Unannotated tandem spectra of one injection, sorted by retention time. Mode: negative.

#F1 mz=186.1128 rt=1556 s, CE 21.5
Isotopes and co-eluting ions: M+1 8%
51.960 [2]  57.974 [2]  71.978 [2]  125.096 [54]  127.888 [4]  139.888 [7]  141.904 [4]  142.897 [11]  153.992 [2]  158.892 [20]  169.086 [3]  186.113 [100]

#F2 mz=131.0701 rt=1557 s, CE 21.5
85.064 [28]  87.044 [100]  99.924 [33]  113.023 [16]  113.925 [57]  131.070 [68]

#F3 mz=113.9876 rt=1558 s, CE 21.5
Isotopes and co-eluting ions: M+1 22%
52.897 [2]  57.033 [3]  59.049 [5]  68.994 [100]  69.998 [92]  97.930 [5]  103.913 [2]  113.988 [20]

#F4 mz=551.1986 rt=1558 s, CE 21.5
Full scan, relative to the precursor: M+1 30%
62.091 [1]  68.994 [9]  70.895 [8]  75.049 [1]  112.984 [100]  290.147 [2]

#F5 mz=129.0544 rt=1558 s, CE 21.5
70.070 [100]  85.028 [35]  101.023 [15]  129.054 [18]

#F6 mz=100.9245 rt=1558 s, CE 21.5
99.924 [40]  100.903 [2]  100.925 [48]  100.932 [100]  100.944 [20]  100.966 [4]  101.023 [2]

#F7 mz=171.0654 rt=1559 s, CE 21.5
59.012 [6]  76.956 [8]  109.064 [10]  112.984 [16]  127.075 [100]  127.111 [15]  171.065 [48]

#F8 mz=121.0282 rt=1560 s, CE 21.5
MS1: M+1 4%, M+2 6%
81.028 [2]  82.946 [2]  94.028 [4]  121.028 [100]

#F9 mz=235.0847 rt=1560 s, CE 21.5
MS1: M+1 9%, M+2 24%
89.945 [12]  90.932 [55]  98.948 [20]  102.932 [16]  103.919 [29]  118.872 [12]  123.944 [12]  128.984 [37]  145.016 [100]  146.959 [51]  173.011 [26]  202.939 [39]  203.866 [14]  203.941 [18]

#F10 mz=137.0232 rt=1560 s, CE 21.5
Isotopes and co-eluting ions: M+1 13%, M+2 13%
93.033 [100]  108.020 [19]  137.023 [78]

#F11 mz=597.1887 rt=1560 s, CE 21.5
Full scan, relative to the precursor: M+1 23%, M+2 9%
62.938 [4]  100.932 [15]  112.984 [12]  115.912 [6]  115.919 [47]  158.974 [100]  457.545 [4]

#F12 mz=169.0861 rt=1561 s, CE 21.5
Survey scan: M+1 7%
59.012 [2]  69.033 [4]  69.934 [34]  71.049 [8]  97.065 [5]  123.080 [6]  125.059 [10]  125.096 [100]  126.098 [3]  134.864 [4]  141.090 [5]  169.086 [45]

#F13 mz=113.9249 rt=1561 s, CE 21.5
59.049 [3]  65.947 [1]  67.079 [1]  68.994 [100]  69.998 [89]  97.930 [5]  113.925 [41]

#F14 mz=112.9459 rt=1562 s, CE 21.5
59.049 [2]  68.994 [100]

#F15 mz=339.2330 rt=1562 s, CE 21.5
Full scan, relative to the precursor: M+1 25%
163.111 [3]  339.233 [100]

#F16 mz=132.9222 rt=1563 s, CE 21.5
100.926 [1]  100.932 [6]  115.919 [100]  116.920 [4]  116.927 [1]  132.922 [17]

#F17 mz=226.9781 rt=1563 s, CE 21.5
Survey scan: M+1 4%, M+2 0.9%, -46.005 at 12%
68.994 [8]  112.984 [100]  115.919 [1]  158.975 [2]  183.138 [1]

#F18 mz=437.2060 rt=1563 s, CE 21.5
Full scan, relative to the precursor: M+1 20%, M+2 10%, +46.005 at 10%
68.994 [8]  112.984 [100]  254.159 [2]

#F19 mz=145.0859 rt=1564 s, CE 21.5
66.915 [2]  83.049 [11]  85.104 [1]  99.080 [7]  99.924 [6]  100.932 [38]  101.060 [12]  101.932 [3]  105.866 [1]  115.919 [100]  116.919 [11]  116.927 [4]  127.039 [1]  145.086 [10]

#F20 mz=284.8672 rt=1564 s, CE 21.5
112.984 [7]  158.890 [11]  210.257 [4]  252.877 [100]  277.864 [3]

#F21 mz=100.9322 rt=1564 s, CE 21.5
99.924 [34]  100.925 [46]  100.932 [100]  100.944 [17]

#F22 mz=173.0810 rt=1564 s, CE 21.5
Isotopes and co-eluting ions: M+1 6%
58.042 [2]  59.012 [4]  99.924 [5]  111.080 [55]  115.919 [4]  116.927 [4]  127.111 [5]  128.880 [4]  128.938 [3]  129.055 [3]  129.091 [4]  129.878 [35]  155.072 [3]  173.081 [100]

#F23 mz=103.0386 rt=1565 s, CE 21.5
57.033 [100]  59.049 [20]  103.039 [27]

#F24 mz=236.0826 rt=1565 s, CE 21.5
87.924 [10]  91.930 [26]  103.919 [50]  135.993 [16]  145.929 [12]  174.009 [20]  176.024 [66]  178.040 [100]  190.927 [12]  203.865 [14]  203.900 [11]  203.940 [17]  204.940 [26]  236.083 [23]

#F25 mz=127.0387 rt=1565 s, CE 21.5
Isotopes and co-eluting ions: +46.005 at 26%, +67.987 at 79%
83.049 [100]  83.053 [23]  127.039 [52]

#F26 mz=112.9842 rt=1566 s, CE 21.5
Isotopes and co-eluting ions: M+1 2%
59.049 [2]  68.994 [100]  71.053 [1]  112.984 [9]

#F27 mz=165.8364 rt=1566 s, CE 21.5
87.975 [3]  165.836 [100]

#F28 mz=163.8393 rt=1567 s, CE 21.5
70.929 [14]  114.084 [3]  116.927 [3]  118.923 [3]  119.049 [3]  120.044 [5]  163.839 [100]

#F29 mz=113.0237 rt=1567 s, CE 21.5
59.049 [2]  68.994 [100]

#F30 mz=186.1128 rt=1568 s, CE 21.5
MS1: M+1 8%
59.012 [2]  125.059 [2]  125.096 [53]  127.887 [3]  138.056 [2]  139.888 [4]  141.903 [4]  142.124 [2]  142.897 [18]  158.892 [26]  169.085 [2]  186.113 [100]

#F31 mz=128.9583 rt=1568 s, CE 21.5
60.036 [24]  65.070 [22]  76.908 [22]  85.028 [100]  85.064 [29]  98.024 [22]  101.023 [59]  125.885 [26]  126.959 [25]

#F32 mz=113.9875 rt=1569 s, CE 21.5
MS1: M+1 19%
58.015 [2]  58.910 [2]  59.049 [5]  68.994 [100]  69.998 [90]  76.963 [2]  97.930 [4]  113.988 [16]

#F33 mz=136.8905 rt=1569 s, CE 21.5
88.887 [2]  93.033 [25]  116.111 [3]  136.891 [100]

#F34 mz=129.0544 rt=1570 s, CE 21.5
51.062 [4]  69.055 [100]  85.028 [17]  85.065 [4]  99.924 [7]  101.023 [5]

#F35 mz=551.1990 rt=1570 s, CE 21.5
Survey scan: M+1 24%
68.994 [10]  70.067 [4]  70.072 [16]  112.984 [100]  364.024 [2]  429.033 [2]  450.776 [2]  485.892 [2]

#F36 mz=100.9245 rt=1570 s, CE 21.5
64.077 [2]  70.892 [14]  100.925 [100]

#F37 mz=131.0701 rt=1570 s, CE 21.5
56.020 [12]  85.064 [40]  87.044 [100]  99.924 [46]  113.925 [70]  116.045 [13]  131.070 [67]

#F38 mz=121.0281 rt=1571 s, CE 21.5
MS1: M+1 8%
70.297 [16]  72.397 [2]  90.676 [2]  94.028 [3]  113.731 [2]  121.028 [100]

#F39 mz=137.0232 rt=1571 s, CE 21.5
93.033 [97]  93.045 [13]  108.020 [19]  137.023 [100]

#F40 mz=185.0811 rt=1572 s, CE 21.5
71.016 [12]  71.020 [12]  123.080 [7]  125.096 [18]  138.889 [7]  140.899 [70]  141.091 [59]  141.904 [6]  156.894 [100]  185.081 [36]

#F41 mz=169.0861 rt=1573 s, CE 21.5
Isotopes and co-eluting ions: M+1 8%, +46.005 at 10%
50.029 [2]  69.033 [3]  71.049 [6]  97.064 [6]  125.059 [6]  125.096 [100]  134.864 [10]  148.846 [3]  169.086 [45]

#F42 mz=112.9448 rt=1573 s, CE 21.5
59.049 [2]  68.994 [100]

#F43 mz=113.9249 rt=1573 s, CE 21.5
57.033 [3]  59.049 [5]  68.994 [100]  69.998 [96]  89.058 [1]  97.930 [5]  113.925 [40]

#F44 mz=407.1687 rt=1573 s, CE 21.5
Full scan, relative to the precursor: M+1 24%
112.984 [100]  165.948 [6]  253.193 [5]  380.960 [5]  389.876 [5]

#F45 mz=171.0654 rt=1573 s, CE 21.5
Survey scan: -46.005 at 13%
60.917 [10]  89.047 [9]  99.080 [11]  109.064 [19]  127.075 [100]  127.112 [12]  134.864 [18]  171.065 [54]

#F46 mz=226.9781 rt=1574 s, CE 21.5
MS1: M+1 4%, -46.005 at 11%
68.994 [7]  112.984 [100]  158.975 [2]  183.139 [1]

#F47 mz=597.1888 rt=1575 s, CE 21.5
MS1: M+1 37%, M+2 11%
69.932 [7]  69.936 [34]  90.108 [3]  100.932 [16]  112.984 [9]  115.919 [43]  158.974 [100]  187.020 [3]  498.124 [4]  547.535 [4]

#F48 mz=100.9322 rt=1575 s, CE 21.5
71.917 [1]  100.932 [100]

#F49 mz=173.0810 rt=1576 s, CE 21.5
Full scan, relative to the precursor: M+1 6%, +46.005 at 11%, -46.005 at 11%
59.012 [5]  75.007 [2]  99.924 [4]  111.080 [54]  112.083 [2]  115.919 [2]  116.927 [3]  127.111 [4]  128.880 [4]  129.091 [8]  129.878 [20]  145.034 [3]  145.086 [3]  173.081 [100]

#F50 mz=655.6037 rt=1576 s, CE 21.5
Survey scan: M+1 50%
159.013 [1]  281.075 [1]  527.564 [1]  611.615 [5]  655.603 [100]

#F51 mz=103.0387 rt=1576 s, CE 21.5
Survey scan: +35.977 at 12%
57.033 [100]  59.049 [29]  72.961 [5]  103.039 [23]

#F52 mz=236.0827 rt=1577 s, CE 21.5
87.924 [14]  91.930 [19]  103.919 [36]  107.925 [10]  112.984 [14]  145.929 [17]  174.009 [32]  176.024 [83]  178.040 [100]  190.928 [25]  203.864 [14]  203.940 [21]  204.940 [25]  236.083 [23]

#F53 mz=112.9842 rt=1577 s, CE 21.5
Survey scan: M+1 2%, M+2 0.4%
59.049 [2]  68.994 [100]  71.050 [1]  112.984 [10]

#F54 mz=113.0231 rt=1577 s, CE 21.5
57.033 [1]  59.049 [2]  68.994 [100]

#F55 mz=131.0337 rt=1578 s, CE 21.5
64.093 [12]  85.064 [39]  87.044 [100]  99.924 [26]  113.925 [64]  131.034 [49]

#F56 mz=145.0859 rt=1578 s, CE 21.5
83.049 [13]  84.052 [1]  90.899 [2]  99.080 [8]  99.924 [5]  100.932 [38]  101.059 [15]  101.932 [3]  115.919 [100]  116.919 [10]  116.928 [6]  145.086 [15]

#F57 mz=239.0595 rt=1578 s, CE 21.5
101.059 [4]  112.985 [4]  164.894 [4]  195.138 [38]  206.942 [10]  223.028 [100]

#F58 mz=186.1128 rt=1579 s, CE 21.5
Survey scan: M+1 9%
103.141 [2]  117.875 [2]  125.096 [60]  127.888 [6]  139.888 [4]  141.904 [3]  142.094 [3]  142.897 [16]  158.892 [25]  186.113 [100]

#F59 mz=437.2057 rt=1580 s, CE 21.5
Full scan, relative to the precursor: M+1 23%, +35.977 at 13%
68.994 [9]  112.984 [100]  194.110 [3]

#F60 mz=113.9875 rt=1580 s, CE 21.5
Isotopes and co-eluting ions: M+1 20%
57.033 [3]  59.049 [4]  68.994 [100]  69.998 [88]  70.898 [2]  72.102 [2]  91.961 [1]  97.930 [4]  113.987 [16]

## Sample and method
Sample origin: Solanum lycopersicum
MS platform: Thermo Q Exactive Plus Orbitrap
Treatment: hypoxia (48 h waterlogging)
Extract: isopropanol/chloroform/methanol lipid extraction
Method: C30 reversed phase, negative mode
Material: roots
Strain: Moneymaker
Run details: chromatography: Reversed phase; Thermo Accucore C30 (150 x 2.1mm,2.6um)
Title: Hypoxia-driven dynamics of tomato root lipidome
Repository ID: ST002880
